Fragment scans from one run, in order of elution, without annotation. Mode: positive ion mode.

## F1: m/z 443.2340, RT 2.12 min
strong (>30%): 161.0650 302.1494
medium (5-30%): 162.0670
weak (<5%): 163.0618 303.1538

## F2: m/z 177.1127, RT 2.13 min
strong (>30%): 89.0602 158.9687 177.1099
medium (5-30%): 160.0484 160.0728 160.8632 174.9823

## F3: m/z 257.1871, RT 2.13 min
strong (>30%): 257.1852
medium (5-30%): 95.0862 133.0862 141.0941 149.9339 157.1180 158.1171 161.0642 168.0988 185.0768 198.9979 243.0450
weak (<5%): 223.0051 239.1453

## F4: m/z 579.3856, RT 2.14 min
strong (>30%): 280.1939 283.1768 297.2180 579.3835
medium (5-30%): 234.1857 281.1966 282.2048 284.1826 295.1620 298.2238 299.2251 302.2299 386.9236 567.5267

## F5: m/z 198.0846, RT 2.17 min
strong (>30%): 198.0841
medium (5-30%): 154.0566 176.0690
weak (<5%): 98.9772 110.0291 134.0428 145.0508 163.0272 167.0624 173.9757 174.9865 176.9693 178.9742 181.0370

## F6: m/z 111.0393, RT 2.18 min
strong (>30%): 99.5337
medium (5-30%): 81.1269 88.0211 88.3919 92.9391 98.5352
weak (<5%): 99.1820

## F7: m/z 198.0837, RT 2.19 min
strong (>30%): 198.0838
medium (5-30%): 154.0572 176.0705
weak (<5%): 130.9608 139.0578 145.0173 145.0545 153.0485 155.0231 174.9725 176.0957 178.0623 181.0389 194.0435

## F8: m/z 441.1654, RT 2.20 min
strong (>30%): 395.1597
medium (5-30%): 307.1084 351.1387 396.1606 439.1807
weak (<5%): 158.1199 189.0444 207.0550 219.0548 251.0753 263.0852 289.0972 296.1288 324.1156

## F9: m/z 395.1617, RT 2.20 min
strong (>30%): 395.1675
medium (5-30%): 115.1104 232.1145 237.0686 237.1235 251.0793 297.2515 307.1126 322.3815 336.2105 351.1376 355.2474 355.9382 363.3884

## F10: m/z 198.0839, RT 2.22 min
strong (>30%): 198.0827
medium (5-30%): 141.0485 154.0580 167.0666 174.9826 176.0676
weak (<5%): 83.0204 110.0663 132.0439 145.0546 153.0475 167.0395 177.0738 181.0398

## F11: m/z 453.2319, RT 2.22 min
strong (>30%): 453.2309
weak (<5%): 134.0624 213.0879 226.1517 234.0950 278.1229 365.0283 368.8698 369.1149 380.0320 432.8799 434.0427 437.2123 451.2126

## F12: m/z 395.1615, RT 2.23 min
strong (>30%): 395.1617
medium (5-30%): 100.9928 175.0277 193.0501 216.8645 230.0649 272.8861 303.0777 306.8049 327.1083 338.1953 341.9529 375.2762 393.1751

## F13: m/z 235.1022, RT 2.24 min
strong (>30%): 235.1022
medium (5-30%): 167.0647 167.0849 182.0677 191.0736 204.0841 213.0903 219.0615 228.1231
weak (<5%): 101.0616 110.0720 173.0475 203.9452 209.0733

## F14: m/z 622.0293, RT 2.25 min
strong (>30%): 622.0366
medium (5-30%): 269.9338 329.9721 353.8424 374.2411 382.1355 413.9803 477.9993 479.9175 497.4479 498.2865 618.7957
weak (<5%): 525.2213 540.0013

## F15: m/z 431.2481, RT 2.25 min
strong (>30%): 133.0862 145.0863 431.2495
medium (5-30%): 101.0620 102.0737 163.0941 281.1697 298.8446 347.8321 367.1418 388.9009 415.2326 429.1676 429.2342

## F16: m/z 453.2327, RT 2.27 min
strong (>30%): 365.1514 453.2289
medium (5-30%): 130.1598 233.0671 258.1725 259.0822 268.0743 293.1122 311.0740 321.1294 327.2124 360.1581 365.2404 406.9229

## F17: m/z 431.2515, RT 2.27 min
strong (>30%): 431.2481
medium (5-30%): 89.0604 101.0598 133.0840 163.0979 163.1206 209.0972 225.1309 251.1659 254.1411 274.0869 281.1616 327.1988 395.1580

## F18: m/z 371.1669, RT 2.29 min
strong (>30%): 351.1603
medium (5-30%): 175.0549 193.0664 195.0605 219.0794 263.1056 327.2042 352.1635 353.1638 369.1622 371.1650
weak (<5%): 121.0053 177.1154 307.1305

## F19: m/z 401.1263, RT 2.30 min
strong (>30%): 365.1484
medium (5-30%): 177.1097 207.0521 233.0710 277.0963 321.1253 322.1288 327.2002 366.1559 401.1302
weak (<5%): 133.0848 189.0437 251.0741 328.2035

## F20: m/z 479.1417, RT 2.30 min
strong (>30%): 365.1487
medium (5-30%): 189.0416 207.0564 233.0731 251.0823 277.0956 321.1226 366.1504 387.1236 433.1382 479.1429
weak (<5%): 156.0809 295.1052 381.1154

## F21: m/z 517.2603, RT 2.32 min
strong (>30%): 133.0867 148.0551 279.1178 327.2043 343.1444 368.8667 370.8350 379.1232 382.1260
medium (5-30%): 191.0651 381.1262 438.1747 450.1993 498.4998

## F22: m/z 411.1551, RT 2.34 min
strong (>30%): 365.1501
medium (5-30%): 137.1125 184.0884 220.0944 233.0712 237.1430 272.0522 277.0971 304.1139 321.1213 366.1556 368.0201 391.0753 400.9106

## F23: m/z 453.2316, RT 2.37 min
strong (>30%): 453.2303
medium (5-30%): 183.1149 237.1548 254.8708 312.8397 368.8819 422.0163 435.8239 451.2276
weak (<5%): 167.0719 269.9132 376.1018 427.8238 429.0734

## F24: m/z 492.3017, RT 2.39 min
strong (>30%): 475.2760 476.2744
medium (5-30%): 101.0586 133.0892 395.0081 423.2183 445.1878 446.2145 448.4160 450.2434 470.9824 475.3383 477.2715 492.3013

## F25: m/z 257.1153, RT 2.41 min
strong (>30%): 182.0714 257.1145
medium (5-30%): 130.0564 135.0807 137.0635 160.0639 168.0608 171.0374 189.0802 196.0815 203.1073 204.0799 211.0928 226.0983

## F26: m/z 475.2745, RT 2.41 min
strong (>30%): 475.2765
medium (5-30%): 102.1088 133.0844 157.0941 183.1500 189.1168 201.1239 207.1222 225.1338 289.1761 313.1915 351.8730 397.4733 401.2570

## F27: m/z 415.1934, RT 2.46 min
strong (>30%): 193.0646 395.1861
medium (5-30%): 175.0539 194.0727 195.0604 219.0790 371.2281 395.2290 396.1964 413.2025 415.1949
weak (<5%): 131.0270 263.1045 264.1112

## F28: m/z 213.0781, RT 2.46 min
strong (>30%): 147.0424 160.0462 178.9997 187.0025 205.0154 208.1321 213.0770
medium (5-30%): 95.0876 100.0707 114.0500 138.0463 169.1596 180.0060 191.0618

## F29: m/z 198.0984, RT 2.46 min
strong (>30%): 131.0686 174.9865 175.0544 193.0690 198.0995
medium (5-30%): 119.0353 123.0237 133.0926 137.0617 175.0848 185.0871 191.0716 191.0870 193.1283

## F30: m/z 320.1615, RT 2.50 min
strong (>30%): 163.0509 320.1613
medium (5-30%): 107.0633 135.0546 181.0602
weak (<5%): 136.0697 164.0537 200.0940 218.1002 229.0296 232.1309 298.1064 302.1634 304.3004

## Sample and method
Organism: Homo sapiens
Instrument: maXis
Extract: ethanol-water 1:1
Clinical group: healthy
Material: facial skin swab
Method: C18 reverse phase, ESI positive, maXis
Title: Shiseido skin samples
